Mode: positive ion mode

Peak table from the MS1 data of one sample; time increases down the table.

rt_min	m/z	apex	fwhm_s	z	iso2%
0.10	103.965	9.1e0	7	-	-
0.12	410.775	6.1e0	8	-	-
0.14	306.895	9.7e0	7	-	-
0.14	188.982	9.1e0	11	-	-
0.17	149.955	7.1e0	8	-	-
0.19	272.880	7.1e0	9	-	-
0.20	144.966	1.9e1	15	-	-
0.22	108.960	1.0e1	13	-	-
0.22	135.973	9.1e0	5	-	-
0.22	330.856	8.1e0	7	-	-
0.22	507.724	3.0e0	7	-	-
0.24	250.867	9.1e0	13	-	-
0.24	458.746	4.1e0	8	-	-
0.29	125.967	2.1e1	17	-	-
0.29	146.956	2.0e1	7	-	-
0.32	110.973	7.1e0	12	-	-
0.32	142.957	7.1e0	4	-	-
0.34	104.950	5.1e0	7	-	-
0.36	103.967	1.2e1	13	-	-
0.36	161.970	1.1e1	12	-	-
0.37	298.085	1.2e1	16	-	-
0.37	152.973	5.1e0	17	-	-
0.41	185.991	1.6e1	8	-	-
0.41	138.971	1.5e1	7	-	-
0.41	178.993	1.0e1	14	-	-
0.41	159.962	5.7e0	9	-	-
0.43	256.852	6.1e0	12	-	-
0.44	110.977	9.1e0	14	-	-
0.44	100.951	5.1e0	8	-	-
0.44	253.858	4.1e0	10	-	-
0.46	281.053	1.9e1	8	-	-
0.46	116.952	1.2e1	17	-	-
0.46	102.966	1.2e1	16	-	-
0.46	144.989	7.9e0	6	-	-
0.48	267.901	1.0e1	8	-	-
0.48	101.509	8.1e0	8	-	-
0.48	109.969	7.1e0	7	-	-
0.49	100.974	9.0e0	12	-	-
0.53	130.972	1.7e1	9	-	-
0.53	156.972	1.2e1	5	-	-
0.53	223.985	9.1e0	5	-	-
0.53	272.881	9.1e0	6	-	-
0.54	125.968	2.1e1	9	-	-
0.54	126.970	1.1e1	11	-	-
0.54	108.960	1.1e1	11	-	-
0.54	411.765	9.1e0	6	-	-
0.54	113.939	9.1e0	14	-	-
0.54	100.011	8.8e0	10	-	-
0.54	155.971	8.1e0	6	-	-
0.56	223.067	1.2e1	8	-	-
0.56	161.968	1.0e1	7	-	-
0.58	159.967	1.1e1	9	-	-
0.58	330.832	4.1e0	9	-	-
0.60	404.750	5.3e0	8	-	-
0.61	138.977	2.1e1	15	-	-
0.61	405.759	6.1e0	5	-	-
0.63	146.960	1.5e1	7	-	-
1.02	511.907	1.2e1	6	-	-
1.05	140.998	2.1e1	6	-	-
1.05	570.897	1.1e1	9	-	-
1.07	588.884	1.8e1	4	-	-
1.07	581.871	1.3e1	9	-	-
1.07	131.092	9.1e0	7	-	-
1.09	185.971	1.7e1	16	-	-
1.09	101.963	1.4e1	6	-	-
1.09	335.068	1.1e1	7	-	-
1.11	418.899	1.8e1	12	-	-
1.11	420.919	1.7e1	10	-	-
1.11	273.009	1.6e1	5	-	-
1.11	139.999	1.5e1	9	-	-
1.11	183.951	8.1e0	7	-	-
1.12	567.906	1.7e1	10	-	-
1.12	196.045	1.5e1	6	-	-
1.12	434.874	1.2e1	5	-	-
1.12	142.967	6.1e0	9	-	-
1.14	278.976	1.6e1	9	-	-
1.14	301.933	1.2e1	7	-	-
1.16	189.962	2.0e1	12	-	-
1.16	235.971	1.4e1	7	-	-
1.16	446.851	1.3e1	5	-	-
1.17	141.959	1.9e1	6	-	-
1.17	126.975	1.4e1	11	-	-
1.19	139.993	2.1e1	4	-	-
1.21	114.955	1.1e1	7	-	-
1.22	128.952	1.5e1	7	-	-
1.22	476.009	1.1e1	7	-	-
1.22	111.010	1.0e1	6	-	-
1.24	281.052	2.2e1	26	-	-
1.24	137.963	1.2e1	15	-	-
1.28	162.076	9.1e0	4	-	-
1.29	116.952	4.1e0	7	-	-
1.31	160.950	1.8e1	9	-	-
1.33	154.965	2.0e1	7	-	-
1.33	117.962	1.9e1	11	-	-
1.33	324.968	1.0e1	4	-	-
1.33	194.956	5.1e0	8	-	-
1.34	147.954	1.4e1	10	-	-
1.34	108.960	7.2e0	8	-	-
1.36	233.974	2.0e1	8	-	-
1.36	100.510	1.6e1	6	-	-
1.36	138.976	1.2e1	13	-	-
1.36	146.959	7.1e0	5	-	-
1.38	114.956	1.9e1	10	-	-
1.39	223.068	1.3e1	12	-	-
1.41	125.989	1.2e1	11	-	-
1.45	221.087	1.0e1	16	-	-
1.46	308.979	1.8e1	10	-	-
1.46	310.981	1.7e1	10	-	-
1.46	120.063	1.0e1	8	-	-
1.50	253.960	1.8e1	4	-	-
1.50	412.024	1.7e1	6	-	-
1.51	100.507	2.0e1	16	-	-
1.51	114.035	1.3e1	5	-	-
1.56	137.966	2.0e1	12	-	-
1.56	236.953	1.4e1	26	-	-
1.58	161.967	1.3e1	10	-	-
1.58	126.974	7.1e0	8	-	-
1.60	502.116	1.8e1	7	-	-
1.63	180.016	1.6e1	6	-	-
1.63	117.019	1.6e1	4	-	-
1.63	396.988	9.5e0	8	-	-
1.65	446.905	9.7e0	7	-	-
1.67	140.950	1.4e1	16	-	-
1.67	100.072	1.1e1	7	-	-
1.67	110.978	7.3e0	13	-	-
1.68	146.960	1.1e1	10	-	-
1.68	147.073	8.1e0	9	-	-
1.70	308.952	1.1e1	10	-	-
1.72	100.077	1.3e1	5	-	-
1.75	108.963	1.2e1	8	-	-
1.75	128.032	5.1e0	6	-	-
1.77	281.057	1.7e1	13	-	-
1.77	128.952	1.6e1	9	-	-
1.77	103.965	1.2e1	10	-	-
1.77	113.941	8.0e0	11	-	-
1.79	270.097	2.0e1	4	-	-
1.79	140.954	1.8e1	9	-	-
1.79	231.978	1.6e1	8	-	-
1.79	153.127	5.1e0	10	-	-
1.80	493.969	8.7e0	7	-	-
1.80	340.890	6.1e0	5	-	-
1.84	157.975	1.1e1	14	-	-
1.85	231.971	1.3e1	15	-	-
1.85	125.964	1.1e1	5	-	-
1.87	130.052	1.7e1	12	-	-
1.87	171.152	5.1e0	9	-	-
1.89	221.089	1.7e1	9	-	-
1.89	133.974	1.5e1	10	-	-
1.90	231.151	1.1e1	4	-	-
1.92	110.010	9.1e0	7	-	-
1.94	128.030	1.5e1	5	-	-
1.94	380.849	9.0e0	10	-	-
1.94	119.956	7.1e0	13	-	-
1.96	254.990	2.0e1	6	-	-
1.96	126.967	6.1e0	10	-	-
1.96	384.833	5.1e0	4	-	-
1.97	147.955	1.7e1	17	-	-
1.99	101.013	1.1e1	5	-	-
1.99	178.992	1.0e1	5	-	-
2.01	113.964	1.6e1	15	-	-
2.01	147.949	1.5e1	10	-	-
2.01	144.970	1.2e1	8	-	-
2.02	113.936	5.1e0	7	-	-
2.02	116.974	5.1e0	10	-	-
2.04	153.127	7.1e0	6	-	-
2.04	211.430	6.1e0	15	-	-
2.06	182.964	2.1e1	24	-	-
2.06	137.964	2.0e1	13	-	-
2.06	110.983	6.1e0	8	-	-
2.06	341.812	5.1e0	11	-	-
2.07	383.834	8.1e0	8	-	-
2.07	130.056	7.1e0	11	-	-
2.09	112.959	5.1e0	11	-	-
2.11	308.079	1.1e1	6	-	-
2.11	135.972	1.0e1	9	-	-
2.11	102.506	7.0e0	5	-	-
2.13	424.112	1.4e1	6	-	-
2.14	113.968	1.5e1	12	-	-
2.14	130.968	1.3e1	31	-	-
2.14	124.956	1.0e1	8	-	-
2.14	148.063	4.1e0	11	-	-
2.16	101.009	1.6e1	15	-	-
2.16	267.898	1.3e1	6	-	-
2.16	304.855	1.0e1	3	-	-
2.16	153.959	7.1e0	8	-	-
2.16	301.859	6.1e0	5	-	-
2.16	101.099	5.1e0	13	-	-
2.16	127.971	4.1e0	9	-	-
2.18	178.993	1.2e1	7	-	-
2.21	144.066	1.7e1	3	-	-
2.21	145.049	8.1e0	12	-	-
2.23	313.904	8.1e0	5	-	-
2.24	171.991	2.1e1	7	-	-
2.24	141.989	1.8e1	5	-	-
2.24	176.971	1.8e1	5	-	-
2.26	119.963	9.1e0	7	-	-
2.30	384.844	1.1e1	6	-	-
2.30	108.515	9.1e0	9	-	-
2.30	236.939	9.1e0	6	-	-
2.30	109.970	8.1e0	14	-	-
2.30	102.506	6.1e0	10	-	-
2.31	100.958	1.7e1	14	-	-
2.33	161.973	9.1e0	11	-	-
2.33	441.784	7.8e0	12	-	-
2.33	306.896	7.1e0	9	-	-
2.36	182.966	2.1e1	9	-	-
2.36	103.964	6.1e0	5	-	-
2.38	113.967	2.0e1	9	-	-
2.38	147.950	1.2e1	10	-	-
2.38	112.959	7.5e0	8	-	-
2.38	102.953	4.1e0	7	-	-
2.40	158.002	1.0e1	8	-	-
2.40	382.834	1.0e1	10	-	-
2.41	130.967	1.4e1	20	-	-
2.41	146.962	1.0e1	5	-	-
2.41	155.968	6.9e0	11	-	-
2.43	178.990	1.5e1	5	-	-
2.43	111.019	1.2e1	19	-	-
2.43	188.982	9.1e0	8	-	-
2.43	195.919	6.1e0	5	-	-
2.47	185.995	1.7e1	8	-	-
2.47	144.970	1.2e1	9	-	-
2.47	308.877	4.1e0	11	-	-
2.48	102.507	8.1e0	8	-	-
2.50	153.956	7.8e0	6	-	-
2.50	304.845	6.5e0	12	-	-
2.50	155.016	5.1e0	8	-	-
2.50	133.932	5.1e0	6	-	-
2.53	102.010	6.1e0	10	-	-
2.53	118.962	6.1e0	10	-	-
2.55	281.046	1.3e1	9	-	-
2.55	100.960	1.2e1	6	-	-
2.55	388.863	8.1e0	11	-	-
2.55	211.432	6.1e0	7	-	-
2.57	112.957	5.6e0	8	-	-
2.58	155.973	6.1e0	8	-	-
2.60	223.066	1.0e1	9	-	-
2.60	221.089	7.1e0	9	-	-
2.62	112.078	8.1e0	8	-	-
2.64	126.969	1.0e1	8	-	-
2.65	153.966	9.1e0	11	-	-
2.65	112.960	6.1e0	7	-	-
2.67	142.987	1.8e1	9	-	-
2.67	108.514	1.1e1	17	-	-
2.67	282.054	5.4e0	8	-	-
2.69	185.984	1.1e1	7	-	-
2.70	142.993	2.0e1	22	-	-
2.70	380.848	9.1e0	7	-	-
2.70	302.866	7.4e0	10	-	-
2.70	440.772	4.1e0	6	-	-
2.70	112.075	4.1e0	8	-	-
2.72	384.837	8.3e0	13	-	-
2.74	313.906	1.6e1	8	-	-
2.74	111.015	6.1e0	9	-	-
2.75	119.959	1.3e1	32	-	-
2.77	147.947	1.6e1	8	-	-
2.79	142.965	1.1e1	7	-	-
2.79	110.977	6.3e0	15	-	-
2.81	158.005	1.4e1	8	-	-
2.81	135.971	1.4e1	9	-	-
2.81	100.960	1.2e1	8	-	-
2.82	128.950	1.4e1	14	-	-
2.82	244.893	8.1e0	7	-	-
2.82	102.505	8.1e0	10	-	-
2.82	416.865	3.0e0	9	-	-
2.84	127.038	7.1e0	6	-	-
2.84	146.065	6.1e0	10	-	-
2.86	126.972	1.3e1	8	-	-
2.87	111.018	1.2e1	10	-	-
2.87	103.962	1.2e1	8	-	-
2.87	308.081	3.0e0	7	-	-
2.89	116.964	1.3e1	8	-	-
2.89	300.862	9.1e0	19	-	-
2.91	236.942	7.1e0	6	-	-
2.91	112.017	6.1e0	5	-	-
2.92	178.988	9.1e0	6	-	-
2.94	289.829	5.1e0	9	-	-
2.96	130.968	1.6e1	29	-	-
2.98	298.857	1.1e1	19	-	-
2.99	118.965	7.6e0	10	-	-
2.99	326.836	6.1e0	8	-	-
3.01	208.943	4.1e0	9	-	-
3.03	128.952	2.0e1	17	-	-
3.04	112.957	1.1e1	12	-	-
3.04	128.033	6.1e0	6	-	-
3.06	485.116	2.0e1	6	-	-
3.06	100.959	1.8e1	7	-	-
3.06	383.841	1.0e1	14	-	-
3.08	118.961	9.1e0	7	-	-
3.08	187.923	8.1e0	10	-	-
3.08	176.964	6.1e0	8	-	-
3.09	165.990	6.1e0	8	-	-
3.11	108.961	1.7e1	8	-	-
3.11	159.964	6.1e0	8	-	-
3.11	161.967	6.1e0	10	-	-
3.15	109.515	4.1e0	12	-	-
3.16	114.964	2.1e1	20	-	-
3.18	141.985	2.0e1	11	-	-
3.18	298.088	1.1e1	15	-	-
3.20	146.953	8.8e0	8	-	-
3.21	182.962	2.0e1	30	-	-
3.25	109.968	1.3e1	8	-	-
3.25	118.962	8.1e0	8	-	-
3.25	161.974	7.1e0	9	-	-
3.28	111.017	1.8e1	12	-	-
3.28	223.059	7.1e0	10	-	-
3.30	142.994	1.9e1	11	-	-
3.30	111.019	1.6e1	6	-	-
3.32	141.989	1.8e1	21	-	-
3.43	114.957	1.4e1	8	-	-
3.43	302.861	1.1e1	12	-	-
3.45	146.957	1.2e1	6	-	-
3.45	128.032	7.1e0	10	-	-
3.47	147.951	1.4e1	8	-	-
3.47	126.971	1.2e1	12	-	-
3.47	113.937	7.2e0	17	-	-
3.47	100.439	3.0e0	5	-	-
3.49	108.964	1.8e1	18	-	-
3.49	185.982	8.1e0	7	-	-
3.49	313.907	7.1e0	7	-	-
3.50	110.979	1.1e1	10	-	-
3.54	100.958	9.7e0	11	-	-
3.54	161.970	5.1e0	11	-	-
3.54	467.839	4.1e0	7	-	-
3.55	303.865	1.2e1	6	-	-
3.55	179.068	9.1e0	15	-	-
3.57	124.960	1.0e1	30	-	-
3.57	223.064	8.1e0	8	-	-
3.59	102.010	9.9e0	6	-	-
3.61	119.961	1.8e1	8	-	-
3.61	113.941	1.3e1	15	-	-
3.61	291.891	4.1e0	8	-	-
3.62	114.964	2.0e1	9	-	-
3.62	281.053	1.7e1	11	-	-
3.62	124.960	1.0e1	30	-	-
3.62	313.904	8.1e0	6	-	-
3.66	144.963	1.3e1	10	-	-
3.69	130.969	1.5e1	23	-	-
3.69	119.958	1.3e1	7	-	-
3.71	646.115	1.5e1	6	-	-
3.71	632.141	1.0e1	7	-	-
3.71	112.960	6.1e0	12	-	-
3.74	110.979	7.1e0	9	-	-
3.76	114.969	1.6e1	8	-	-
3.76	124.954	7.1e0	8	-	-
3.79	142.990	2.1e1	11	-	-
3.81	153.961	1.2e1	15	-	-
3.81	165.981	5.1e0	8	-	-
3.83	153.128	9.1e0	9	-	-
3.83	155.965	7.1e0	10	-	-
3.84	130.065	1.5e1	8	-	-
3.84	223.988	9.1e0	6	-	-
3.84	156.990	8.1e0	8	-	-
3.84	381.834	6.0e0	9	-	-
3.86	108.515	1.2e1	11	-	-
3.86	391.295	1.0e1	16	-	-
3.86	341.808	4.1e0	6	-	-
3.89	158.002	1.2e1	9	-	-
3.91	144.956	8.1e0	7	-	-
3.91	283.057	6.1e0	6	-	-
3.93	108.963	1.7e1	28	-	-
3.93	147.948	1.4e1	17	-	-
3.95	267.888	1.4e1	13	-	-
3.98	151.076	1.0e1	7	-	-
4.00	187.923	1.2e1	13	-	-
4.03	100.962	1.6e1	10	-	-
4.03	119.959	1.4e1	5	-	-
4.03	433.115	1.0e1	10	-	-
4.03	378.832	7.1e0	9	-	-
4.05	128.953	1.6e1	19	-	-
4.05	126.968	1.3e1	13	-	-
4.05	306.891	1.1e1	8	-	-
4.05	118.963	1.0e1	17	-	-
4.10	128.956	1.5e1	10	-	-
4.10	112.956	1.0e1	11	-	-
4.10	109.970	1.0e1	9	-	-
4.10	159.962	9.1e0	10	-	-
4.12	725.116	1.0e1	5	-	-
4.12	384.837	1.0e1	9	-	-
4.13	114.956	1.2e1	9	-	-
4.13	445.134	1.2e1	6	-	-
4.15	135.973	2.1e1	34	-	-
4.15	100.959	1.4e1	7	-	-
4.18	128.956	1.5e1	10	-	-
4.22	144.963	1.1e1	7	-	-
4.23	232.964	5.1e0	8	-	-
4.29	182.963	2.2e1	38	-	-
4.29	112.018	1.0e1	10	-	-
4.34	141.987	2.0e1	16	-	-
4.34	116.972	1.3e1	21	-	-
4.34	267.896	1.2e1	16	-	-
4.35	135.970	1.5e1	18	-	-
4.37	297.083	1.9e1	8	-	-
4.37	153.124	9.1e0	22	-	-
4.39	298.867	1.0e1	10	-	-
4.40	124.960	1.2e1	30	-	-
4.42	135.975	2.0e1	6	-	-
4.42	179.066	1.0e1	9	-	-
4.46	119.957	1.5e1	8	-	-
4.46	112.957	1.2e1	13	-	-
